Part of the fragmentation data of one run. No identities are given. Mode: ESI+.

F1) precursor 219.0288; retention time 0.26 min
80.9462	5
82.9449	7
87.9790	5
98.9209	4
146.1194	4
149.9931	6
150.0182	7
159.0460	3
177.0614	6
178.0626	3
194.8772	7
200.0439	5
217.1110	5
219.0278	100

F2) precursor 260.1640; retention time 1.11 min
83.0568	15
84.0441	15
132.1048	18
149.0131	28
177.0120	16
191.0219	16
192.9855	16
196.1458	22
197.1237	14
223.0479	34
229.1304	19
242.1508	67
243.1387	100
250.1735	17

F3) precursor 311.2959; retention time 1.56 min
86.0959	20
97.0982	16
120.0858	18
123.1203	17
163.1447	17
177.1688	20
213.1272	18
262.7726	20
263.2440	25
265.2556	39
278.1005	18
303.1958	20
304.6736	18
311.2953	100

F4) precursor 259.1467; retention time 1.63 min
84.0817	13
127.0861	49
141.1023	13
143.1188	11
147.1138	27
175.0914	93
176.0960	11
197.1343	17
203.0871	44
242.1503	18
243.1313	21
244.1681	100
245.1732	17
259.1465	54

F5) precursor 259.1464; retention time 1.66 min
84.0793	29
86.0948	31
104.0531	36
125.0958	16
127.0878	17
130.0887	20
132.1023	30
143.1209	18
147.1064	23
175.0915	100
243.1393	53
244.1674	94
253.7949	17
259.1447	26

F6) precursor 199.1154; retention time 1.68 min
86.0953	67
110.0703	44
111.0806	10
143.0933	10
143.1179	50
149.0096	10
155.9747	11
166.0560	32
171.1099	18
175.9905	10
178.1368	17
181.1115	10
182.1174	10
199.1152	100

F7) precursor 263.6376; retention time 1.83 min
84.0433	79
86.0957	100
110.0716	61
129.1066	17
157.1356	34
169.0639	14
199.1142	25
209.0939	18
227.1141	50
245.0887	14
253.1338	20
254.1137	15
255.1338	50
256.1079	14

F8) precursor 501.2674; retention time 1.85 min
153.0684	5
171.0783	7
187.0137	5
187.1095	100
188.0707	6
188.1088	23
198.0876	32
216.1019	21
244.1319	9
287.1733	10
297.1508	10
315.1674	41
316.1663	8
501.2708	46

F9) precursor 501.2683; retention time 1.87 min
187.1095	100
188.1118	12
195.0924	10
198.0894	29
216.1016	27
260.1969	10
287.1759	14
297.1569	23
315.1665	56
316.1797	14
344.1777	12
372.1554	10
498.2562	14
501.2712	46

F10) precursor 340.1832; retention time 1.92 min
110.0714	38
184.1064	19
186.0895	27
221.1035	20
229.1572	100
239.1416	48
244.1321	68
249.1025	19
266.1309	43
267.1347	39
309.1476	71
323.1535	32
326.1726	42
340.1844	46

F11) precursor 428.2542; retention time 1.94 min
86.0950	19
147.0802	24
183.1505	11
217.1199	20
227.0986	8
239.1062	12
244.1329	100
245.1373	14
311.1402	8
314.1761	24
316.1628	7
425.9142	7
426.2604	8
428.2481	26

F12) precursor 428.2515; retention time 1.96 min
86.0959	17
98.0645	10
147.0771	15
157.1296	9
183.1522	25
211.1477	24
215.1429	16
217.1210	29
244.1305	100
314.1710	37
316.1608	9
426.1897	12
426.2252	10
428.2520	71

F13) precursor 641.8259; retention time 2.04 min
130.0878	11
136.0776	36
185.0993	8
203.1022	10
230.1225	11
233.1531	8
237.1252	19
348.1552	10
359.1004	8
366.1638	8
617.3439	14
632.8167	9
633.2906	7
641.8257	100

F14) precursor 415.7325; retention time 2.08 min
136.0775	11
143.1196	27
171.1131	27
175.1178	12
229.1555	12
233.1299	13
261.1273	7
269.1258	9
330.6802	100
331.1798	27
331.6859	9
383.2064	10
400.2326	39
401.2357	6

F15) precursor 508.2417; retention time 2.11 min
120.0804	17
141.1033	24
157.0983	9
169.0957	9
185.0957	6
207.1140	9
235.1078	7
238.1218	11
256.1265	15
314.1763	7
403.2093	5
437.2187	9
506.2841	5
508.2398	100

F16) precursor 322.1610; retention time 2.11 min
86.0969	13
104.0566	8
120.0819	100
121.0841	20
129.1034	9
130.0863	12
147.1138	23
262.1441	8
263.1422	7
267.1524	16
284.1730	6
285.1447	6
295.1415	6
322.1617	35

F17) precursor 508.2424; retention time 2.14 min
120.0822	11
141.1057	9
157.0984	7
169.0982	10
185.0929	6
207.1146	13
217.1219	4
235.1150	6
256.1299	6
314.1713	9
375.1995	4
437.2043	8
506.2971	4
508.2420	100

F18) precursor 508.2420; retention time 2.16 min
120.0832	9
136.0796	7
141.1037	9
157.0992	5
169.1040	8
207.1137	11
217.1213	7
235.1099	5
256.1272	7
314.1708	17
385.1891	5
437.2066	7
499.2685	7
508.2428	100

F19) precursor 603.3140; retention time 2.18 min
136.0769	11
147.0781	20
169.1375	11
181.0976	5
197.1284	14
233.1314	7
244.1007	5
244.1311	91
245.1293	9
326.1722	4
407.1936	5
457.2350	5
600.3284	8
603.3143	100

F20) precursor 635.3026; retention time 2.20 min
118.0898	10
136.0764	36
181.0986	12
215.1418	43
258.1105	7
275.1044	7
292.1298	21
326.1723	9
344.1779	13
421.1735	29
422.1716	8
632.3060	15
633.3192	7
635.3060	100

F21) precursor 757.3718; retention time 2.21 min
157.0991	21
167.0835	6
185.0977	18
195.1151	6
282.1483	6
324.1582	11
344.0490	5
411.1915	22
442.1927	7
497.2840	5
524.2735	20
670.3382	14
755.3296	6
757.3754	100

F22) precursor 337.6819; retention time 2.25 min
110.0712	8
120.0818	12
130.0512	13
143.1196	86
144.1236	11
147.0775	15
171.1146	32
227.1053	10
233.1302	21
244.1317	100
244.1691	7
245.1346	13
261.1258	16
327.6851	9

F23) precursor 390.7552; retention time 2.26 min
86.0963	29
169.1352	20
185.1668	100
186.1699	10
213.1617	98
214.1655	11
226.1215	23
257.1627	11
258.1466	14
275.1739	11
285.1801	35
372.2267	64
373.2299	10
390.7535	15

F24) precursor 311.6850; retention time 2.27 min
86.0947	26
120.0833	100
121.0892	13
131.0846	36
147.1127	15
159.0772	24
177.1013	15
226.1622	12
247.2432	28
271.1954	12
281.1548	17
302.6749	13
310.1783	17
311.6809	28

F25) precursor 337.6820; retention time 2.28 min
84.0452	6
130.0529	11
136.0776	9
143.1190	100
144.1235	12
147.0771	24
171.1146	49
172.1156	9
227.1054	13
233.1328	18
244.1314	88
245.1321	7
261.1270	7
330.1836	5

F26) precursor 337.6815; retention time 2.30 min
130.0504	8
136.0757	6
143.1189	100
144.1221	9
147.0782	18
171.1131	45
172.1211	4
227.1048	10
233.1311	10
244.1316	85
244.1660	5
245.1346	8
261.1240	7
268.1675	5

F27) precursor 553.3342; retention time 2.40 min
86.0950	3
120.0812	4
136.0791	3
147.0780	14
183.1522	11
197.1281	6
211.1466	16
213.1220	5
227.1066	6
244.1306	65
245.1179	8
551.2973	3
551.8057	4
553.3346	100

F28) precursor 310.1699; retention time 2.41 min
104.0531	100
105.0567	6
106.0487	7
129.1030	5
147.1143	13
201.1085	4
217.1351	14
226.1582	8
229.0949	4
244.1677	53
245.1516	8
245.1682	8
286.1677	9
310.1696	85

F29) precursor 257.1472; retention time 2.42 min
82.9295	8
86.0951	100
110.0700	36
120.0810	47
147.0237	8
166.0666	10
196.0399	9
223.1541	23
225.1615	9
228.7407	11
234.1447	26
235.1151	11
251.1556	30
257.1474	78

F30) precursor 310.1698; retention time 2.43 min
84.0799	7
104.0531	100
105.0550	6
120.0814	6
129.1040	6
130.0857	4
147.1147	11
201.1063	4
217.1360	15
226.1607	4
244.1676	46
245.1498	12
286.1661	7
310.1694	98

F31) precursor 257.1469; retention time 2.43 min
86.0963	100
93.0414	8
110.0705	49
120.0793	28
135.0739	7
138.0687	7
166.0632	15
223.1570	9
234.1407	26
235.1237	36
237.0229	7
251.1476	35
252.1362	9
257.1477	89

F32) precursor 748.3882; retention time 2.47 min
136.0775	14
181.1021	5
215.1428	40
216.1483	8
249.1624	21
258.1104	14
277.1513	5
326.1723	6
344.1814	8
405.2166	16
454.2328	4
534.2541	25
535.2643	6
748.3884	100

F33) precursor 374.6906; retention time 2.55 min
147.1140	19
167.0830	64
185.0947	25
215.0863	21
217.1360	23
233.0973	54
243.0807	21
244.1678	100
245.1510	30
261.0919	18
340.1363	15
365.6858	22
366.1874	11
374.6902	13

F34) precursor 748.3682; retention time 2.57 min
147.1155	11
217.1338	13
226.1545	6
233.0978	8
244.1692	38
245.1298	9
261.0895	6
358.1449	7
459.2078	7
488.2870	27
489.2839	9
505.2002	7
730.3637	6
748.3721	100

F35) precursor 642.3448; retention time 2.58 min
115.0871	20
198.1229	11
213.0880	12
226.1210	60
235.7964	10
258.1135	16
355.1618	13
357.1774	15
375.1840	12
455.2154	10
472.2440	97
473.2288	10
640.3738	10
642.3471	100

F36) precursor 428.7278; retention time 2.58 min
116.0702	70
118.0837	36
120.0841	31
136.0771	36
157.0984	42
185.0956	54
213.1310	39
216.1487	38
247.1119	100
283.1462	32
419.7185	70
420.2180	35
427.2066	35
428.7326	33

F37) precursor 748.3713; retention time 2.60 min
129.1003	8
130.0897	6
217.1362	14
226.1549	9
244.1643	22
245.1227	7
261.0930	9
358.1494	7
420.6659	8
460.0374	7
488.2873	22
516.1998	8
746.4333	7
748.3704	100

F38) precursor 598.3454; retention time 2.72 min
141.0665	14
158.0956	38
183.1517	20
186.0895	86
213.1277	18
215.1373	15
244.0957	34
245.1012	13
257.1613	18
285.1592	100
351.2086	16
456.2744	36
456.7784	16
598.3462	81

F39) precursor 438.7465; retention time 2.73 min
115.0904	26
116.0692	32
120.0818	20
129.1054	44
136.0729	25
143.1039	20
148.0607	39
197.1297	19
235.1144	21
294.1330	25
338.1633	20
391.2457	23
437.1866	24
438.7526	100

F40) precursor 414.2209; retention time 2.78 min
86.0964	6
110.0694	6
120.0817	100
129.1019	36
155.0842	7
156.0839	6
226.1207	10
244.1287	9
267.1502	16
268.1533	7
295.1482	16
296.1523	8
405.2189	7
414.2231	67

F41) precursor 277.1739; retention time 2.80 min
86.0968	100
115.0915	13
132.1029	14
183.1499	17
194.9870	10
195.0724	11
208.8130	16
211.1464	17
212.1083	20
229.1540	18
236.0535	11
254.1719	60
254.2685	10
269.1564	11

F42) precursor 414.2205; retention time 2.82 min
86.0950	48
120.0811	100
121.0823	33
129.1017	42
133.1021	16
155.0835	26
185.1303	15
199.0763	18
267.1490	29
268.1490	21
302.1493	27
411.8605	15
412.2511	16
414.2262	67

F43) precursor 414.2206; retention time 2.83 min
116.0691	25
120.0805	100
129.1021	30
155.0862	21
201.1225	16
209.0945	15
226.1215	16
228.1432	13
229.1497	20
267.1516	13
338.7959	11
357.2244	15
371.7081	11
414.2217	38

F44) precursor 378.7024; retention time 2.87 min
116.0675	10
120.0816	100
121.0871	22
129.1035	11
130.0621	8
207.1092	7
222.1392	9
260.1888	11
296.1510	10
305.1734	7
305.6730	8
376.1821	21
377.1881	22
378.7028	34

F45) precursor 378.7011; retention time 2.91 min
84.0797	14
86.0946	50
120.0835	100
129.1028	17
135.1048	16
200.1929	14
216.1250	16
267.1537	17
354.6854	13
355.1856	14
376.1875	18
376.6503	18
376.8828	20
377.1917	41

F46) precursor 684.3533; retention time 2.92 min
136.0746	9
157.1350	14
185.1312	10
229.1552	9
230.1178	8
244.0910	10
299.1776	9
326.2192	10
369.6881	8
438.2333	11
585.3050	9
592.2868	14
592.7930	9
684.3580	100

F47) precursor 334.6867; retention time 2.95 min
86.0943	15
120.0829	9
132.1053	11
156.1102	8
167.0835	8
177.1016	10
184.1115	15
201.1264	100
202.1259	8
212.1052	40
229.1243	18
229.1531	22
230.1578	13
326.1724	18

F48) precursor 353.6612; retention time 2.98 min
86.0961	54
120.0800	22
146.0645	18
157.1379	17
188.0719	19
195.0777	18
199.1838	15
211.1484	16
229.1173	15
259.0915	22
279.0739	18
297.1173	36
324.1923	16
353.6617	100

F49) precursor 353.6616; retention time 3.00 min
86.0962	41
110.0717	16
120.0736	31
120.0784	39
149.0167	19
188.0682	20
195.0889	29
199.1055	17
199.1861	18
242.0925	13
247.0945	12
251.1543	20
281.1850	13
353.6618	100

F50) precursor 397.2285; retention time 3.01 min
86.0945	36
129.1022	26
173.1316	100
201.1278	33
203.1456	24
233.1627	36
261.1588	22
312.0179	24
334.1598	23
338.7078	29
339.2096	32
353.7062	31
391.1989	32
397.2279	94

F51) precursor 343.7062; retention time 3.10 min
116.0734	7
127.0884	12
130.0536	8
155.0857	9
169.1099	16
190.0206	8
214.1345	10
229.1568	100
247.7875	13
278.1569	25
278.3250	10
311.1857	13
334.6973	13
343.7067	11

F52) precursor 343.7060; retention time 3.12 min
130.0674	30
169.1084	55
179.0786	30
204.0425	32
214.1320	50
216.1363	63
229.1558	91
230.1609	32
248.1187	36
249.1166	35
257.1147	31
278.1566	100
299.0630	33
306.1758	35

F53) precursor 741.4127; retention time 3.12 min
155.0846	24
159.0909	16
187.0732	28
213.0903	13
228.1295	22
243.1360	21
256.1453	16
284.1339	24
383.1936	16
415.2218	73
417.1796	23
514.2948	27
739.3223	19
741.4126	100

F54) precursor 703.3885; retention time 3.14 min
86.0934	4
196.1491	3
217.1253	3
221.1296	4
231.1159	3
237.1334	4
249.1273	3
254.1585	4
257.1345	3
331.9446	3
537.2861	4
658.3678	5
701.3976	3
703.3870	100

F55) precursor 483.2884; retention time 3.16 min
120.0820	10
199.1853	13
211.1442	11
215.1406	100
216.1485	11
217.1460	10
308.2059	10
376.2220	10
394.2480	9
415.7422	9
474.2897	12
476.2554	10
479.2879	12
483.2871	35

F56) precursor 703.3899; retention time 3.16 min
120.0826	6
167.0223	5
173.1340	7
183.1134	5
233.1224	6
306.1489	5
340.2444	5
482.6747	7
574.1650	5
700.3288	8
701.3232	5
701.3702	5
701.7012	7
703.3876	100

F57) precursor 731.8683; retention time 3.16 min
86.0970	25
136.0758	74
171.1569	21
191.0899	21
249.1582	21
285.1579	21
413.1512	22
479.1262	23
541.2665	21
584.8012	29
621.2885	25
647.3450	19
729.4048	54
731.8683	100

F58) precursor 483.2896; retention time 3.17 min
84.0427	7
126.0587	7
137.0611	7
183.1492	17
211.1441	12
215.1410	100
216.1456	19
230.1186	7
316.1893	14
372.1987	13
409.2479	8
424.7638	9
474.2843	21
474.7849	8

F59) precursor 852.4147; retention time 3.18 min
120.0826	11
136.0771	9
169.1366	12
197.1300	9
233.1292	17
245.1278	17
261.1283	14
267.1348	8
326.1738	12
360.1943	10
364.1865	26
489.2357	28
490.2470	8
852.4180	100

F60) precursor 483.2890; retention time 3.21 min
183.1496	16
211.1458	30
215.1419	100
216.1452	12
294.1868	6
312.1946	7
316.1880	10
376.2185	8
391.2294	7
409.2469	7
424.7477	10
474.2794	16
474.8032	8
483.2955	12

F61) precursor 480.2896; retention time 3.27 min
86.0940	21
120.0812	10
150.0572	9
183.1510	19
185.1680	34
200.1411	10
211.1446	18
213.1584	11
214.1663	9
215.1411	100
316.1866	11
440.2908	9
474.7930	11
480.2875	50

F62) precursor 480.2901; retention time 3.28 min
86.0948	20
183.1520	23
185.1671	37
211.1468	10
213.1602	37
215.1411	100
216.1446	9
217.1223	12
327.2105	10
367.2221	12
376.2194	13
474.2825	10
474.7817	17
480.2927	35

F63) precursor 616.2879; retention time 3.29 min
132.0826	9
136.0779	32
137.0844	10
175.1129	9
203.1026	100
204.1059	9
217.1365	9
231.1144	10
245.1264	10
395.1551	9
424.2135	9
439.1962	9
563.7604	9
614.3480	15

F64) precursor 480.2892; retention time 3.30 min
86.0950	15
120.0807	26
185.1669	25
211.1483	19
213.1627	14
215.1419	100
216.1418	15
217.1214	15
316.1882	11
376.2198	16
430.1912	10
474.2802	15
474.7806	9
480.2957	23

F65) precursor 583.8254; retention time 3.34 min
175.1190	15
177.0882	38
197.1287	14
215.1429	16
226.1216	36
371.1586	36
388.1829	100
389.1814	21
468.2474	16
539.3062	18
567.3163	24
574.8239	35
575.3203	26
581.3118	33

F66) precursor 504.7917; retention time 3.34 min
203.0453	8
213.0925	15
226.1206	10
229.1584	7
230.1158	100
231.1173	9
325.1890	14
341.2212	8
410.2758	7
438.2709	14
468.2460	11
502.2816	12
503.2585	12
504.7903	12

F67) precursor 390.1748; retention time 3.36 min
111.0773	10
116.0723	12
130.0660	20
134.0998	11
170.0587	10
180.1041	21
181.1071	10
188.1721	9
195.1435	11
204.0847	13
373.2528	13
388.2109	12
388.2371	13
390.1800	100

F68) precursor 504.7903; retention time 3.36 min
86.0962	11
120.0783	8
129.1000	11
229.1259	8
229.1597	11
230.1158	100
231.1162	10
402.2343	9
469.2461	8
485.2259	9
502.2500	26
503.2509	14
503.2827	8
504.7918	17

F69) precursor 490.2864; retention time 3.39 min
86.0965	21
120.0817	100
136.0767	15
147.1147	13
191.1194	31
198.1271	11
219.1150	57
226.1195	31
227.1232	8
332.1974	22
381.2353	10
389.1825	14
423.2635	10
490.2870	86

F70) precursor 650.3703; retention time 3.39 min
129.1016	15
136.0770	23
198.1287	7
213.0911	22
226.1207	17
229.1566	42
230.1145	100
231.1181	16
299.1377	17
327.1365	13
339.2083	14
391.2377	12
468.2512	13
650.3709	89

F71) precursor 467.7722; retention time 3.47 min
84.0429	7
86.0949	15
110.0730	14
120.0798	7
201.1244	12
223.1562	9
229.1215	24
229.1625	17
237.1417	7
347.1882	7
365.1968	7
402.7458	7
418.2423	9
467.7723	100

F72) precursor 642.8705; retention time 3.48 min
136.0791	6
187.1417	5
195.0780	6
199.1112	6
211.1453	6
212.1079	10
255.1494	7
272.1693	5
295.1390	12
313.1531	5
348.7232	5
426.2252	5
641.3457	5
642.8734	100

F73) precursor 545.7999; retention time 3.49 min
120.0830	12
171.1144	28
204.1350	16
217.1363	16
227.1070	18
229.1546	9
245.1277	8
326.1742	14
338.6905	8
351.2060	10
460.7505	100
461.2530	49
461.7495	11
545.8013	40

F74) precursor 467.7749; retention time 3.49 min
86.0988	11
110.0696	32
178.1332	16
195.0703	11
201.1243	14
216.1033	10
229.1522	19
242.1583	18
251.1513	18
343.1590	22
365.1977	12
410.7663	12
465.2462	13
467.7728	100

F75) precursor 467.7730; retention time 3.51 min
86.0978	24
120.0824	14
131.1146	14
183.2010	17
184.1735	16
201.1230	20
229.1572	28
301.0974	14
308.1145	17
347.1781	14
384.7054	14
384.8673	19
466.2403	22
467.7708	100

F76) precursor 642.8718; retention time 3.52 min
183.1506	11
199.1088	4
212.1044	6
227.1006	5
255.1444	6
294.1782	5
295.1400	11
312.1960	5
313.1523	6
348.7225	5
409.2084	5
585.8468	5
640.2794	5
642.8697	100

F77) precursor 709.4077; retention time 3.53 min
86.0979	10
171.1208	11
215.1412	100
216.1446	15
226.1194	14
316.1912	10
340.1670	15
453.2471	26
538.3271	10
566.3309	58
567.3348	21
602.8307	10
700.3927	12
709.4099	22

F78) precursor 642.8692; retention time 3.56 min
86.0984	22
120.0791	27
136.0754	31
144.0753	28
148.0783	23
295.1484	30
485.3112	42
546.5292	23
573.2398	25
587.3066	24
627.3209	26
640.3591	24
640.9871	31
642.8775	100

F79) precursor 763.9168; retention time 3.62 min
201.1229	17
215.1422	82
226.1224	33
340.1750	26
380.9666	16
453.2515	15
486.0929	15
487.6996	15
506.2608	19
545.2436	16
597.5264	16
692.3497	15
711.6196	15
763.9230	100

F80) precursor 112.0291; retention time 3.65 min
88.0016	15
90.9475	12
97.0121	13
97.0233	16
97.9898	12
99.0204	17
106.0296	11
109.0321	12
112.0286	100

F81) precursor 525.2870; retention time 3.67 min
110.0698	22
142.0876	24
150.0602	42
187.1087	79
215.1046	67
217.1372	23
229.1598	35
365.1987	30
418.2448	23
425.2154	50
476.2294	16
517.2951	18
523.3761	34
525.2879	100

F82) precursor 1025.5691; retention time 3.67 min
245.1283	24
342.1848	33
355.1617	16
427.2695	27
455.2642	28
555.3331	13
583.3289	53
584.3284	14
653.4001	13
781.4521	45
782.4668	12
827.4324	54
828.4377	43
1025.5706	100

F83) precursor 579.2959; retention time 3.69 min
120.0822	37
167.0817	18
229.0927	18
229.1552	100
253.0965	17
279.1343	89
280.1284	30
339.2427	21
357.1548	20
440.2502	19
531.5158	28
540.2560	18
577.2416	19
579.2972	75

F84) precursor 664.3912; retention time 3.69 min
101.0738	13
161.0907	44
184.1143	14
258.1450	55
292.1718	16
339.2032	20
357.2135	15
391.2300	14
412.2289	16
537.8754	16
618.0538	14
618.2828	18
662.7715	17
664.3835	100

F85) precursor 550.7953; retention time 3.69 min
136.0751	24
230.1158	100
245.1312	36
246.1425	13
252.1357	19
324.6660	17
337.2290	19
399.2034	12
401.7883	17
420.2180	13
484.7783	21
490.2311	15
546.6114	12
548.3198	21

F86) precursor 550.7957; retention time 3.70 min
120.0812	16
136.0781	26
156.0805	21
201.0367	14
217.1339	35
230.1178	100
231.1167	19
235.1487	14
245.1275	15
360.1913	20
397.1844	21
527.3024	14
529.6295	15
549.2006	20

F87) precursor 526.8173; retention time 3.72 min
86.0948	11
110.0716	7
127.0855	7
150.0595	23
187.1122	32
215.1020	16
229.1575	29
230.1570	8
279.2368	7
441.7797	10
461.2770	7
507.2786	6
525.2830	40
526.8187	100

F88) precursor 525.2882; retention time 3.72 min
86.0958	49
110.0718	24
127.0851	25
133.0309	23
150.0601	47
180.1074	23
187.1081	77
215.1060	42
229.1584	84
240.1607	20
251.1483	30
442.2615	23
461.7664	19
525.2912	100

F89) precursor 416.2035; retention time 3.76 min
86.0962	51
120.0833	15
132.1057	52
136.0771	100
137.0766	17
154.0902	21
272.1398	17
283.1432	45
284.1569	18
301.1557	35
303.1455	17
311.1425	29
341.2304	15
414.6838	31

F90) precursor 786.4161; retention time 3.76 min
120.0823	33
172.0737	17
184.0712	22
203.0709	18
229.1571	36
233.1356	17
367.2143	32
383.2299	57
395.2028	35
480.2959	19
521.2543	16
621.3672	24
626.8694	19
786.4146	100

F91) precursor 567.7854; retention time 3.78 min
120.0838	43
136.0769	83
137.0794	14
175.1201	19
199.1052	16
227.0989	13
283.1448	51
284.1517	20
311.1454	45
312.1438	16
331.1981	15
435.2781	17
474.2043	19
567.7825	100

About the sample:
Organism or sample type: Mus musculus
Acquired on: maXis
Preparation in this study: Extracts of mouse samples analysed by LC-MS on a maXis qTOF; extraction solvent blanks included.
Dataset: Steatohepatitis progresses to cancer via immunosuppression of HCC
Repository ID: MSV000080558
